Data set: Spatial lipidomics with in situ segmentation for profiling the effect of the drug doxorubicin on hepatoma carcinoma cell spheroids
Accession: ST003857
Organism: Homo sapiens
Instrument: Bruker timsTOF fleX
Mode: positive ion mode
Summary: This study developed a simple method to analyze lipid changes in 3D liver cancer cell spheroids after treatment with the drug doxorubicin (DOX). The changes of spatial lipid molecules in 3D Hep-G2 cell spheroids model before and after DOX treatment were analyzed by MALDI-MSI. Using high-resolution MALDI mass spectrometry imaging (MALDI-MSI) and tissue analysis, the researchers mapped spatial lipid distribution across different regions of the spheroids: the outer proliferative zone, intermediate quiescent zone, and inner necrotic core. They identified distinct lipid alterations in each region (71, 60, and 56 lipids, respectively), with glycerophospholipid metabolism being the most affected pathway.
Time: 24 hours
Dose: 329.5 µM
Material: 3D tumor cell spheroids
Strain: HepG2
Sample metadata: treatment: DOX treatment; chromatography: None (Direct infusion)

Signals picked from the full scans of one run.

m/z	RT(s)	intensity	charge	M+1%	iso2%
273.035	336	3.2e4	1	17	2
184.070	336	2.4e4	-	-	-
366.104	337	2.6e4	1	20	-
365.100	339	9.4e4	1	13	3
365.101	340	9.7e4	1	13	3
184.070	340	2.5e4	1	7	-
273.035	343	2.4e4	1	19	-
365.101	343	1.6e5	1	17	3
184.070	343	2.3e4	1	6	-
273.036	343	2.3e4	1	17	-
184.070	347	3.2e4	1	6	-
365.101	347	9.2e4	1	13	3
184.070	349	2.7e4	1	7	1
365.101	349	1.2e5	1	14	3
184.070	349	2.6e4	1	7	-
273.035	351	2.9e4	1	16	-
675.289	352	2.3e4	1	61	24
365.101	352	1.3e5	-	-	-
365.101	354	1.0e5	1	15	-
365.101	355	7.4e4	1	13	-
184.070	357	3.6e4	1	6	-
184.070	357	3.3e4	-	-	-
273.035	359	3.8e4	1	16	-
184.070	359	2.6e4	1	6	3
365.101	360	1.1e5	-	-	-
184.070	361	2.9e4	1	6	-
365.101	362	1.2e5	1	14	3
184.070	364	4.1e4	1	6	-
184.070	365	3.0e4	1	7	-
365.101	367	1.4e5	1	15	3
184.070	367	2.9e4	1	6	2
273.035	367	2.5e4	1	17	3
675.289	367	3.0e4	1	62	23
184.070	371	2.7e4	1	6	1
184.070	372	3.4e4	1	7	-
184.070	375	2.9e4	1	7	1
675.289	376	5.0e4	1	62	26
365.101	377	1.3e5	1	15	3
184.070	378	2.8e4	1	6	-
365.101	379	7.2e4	1	14	3
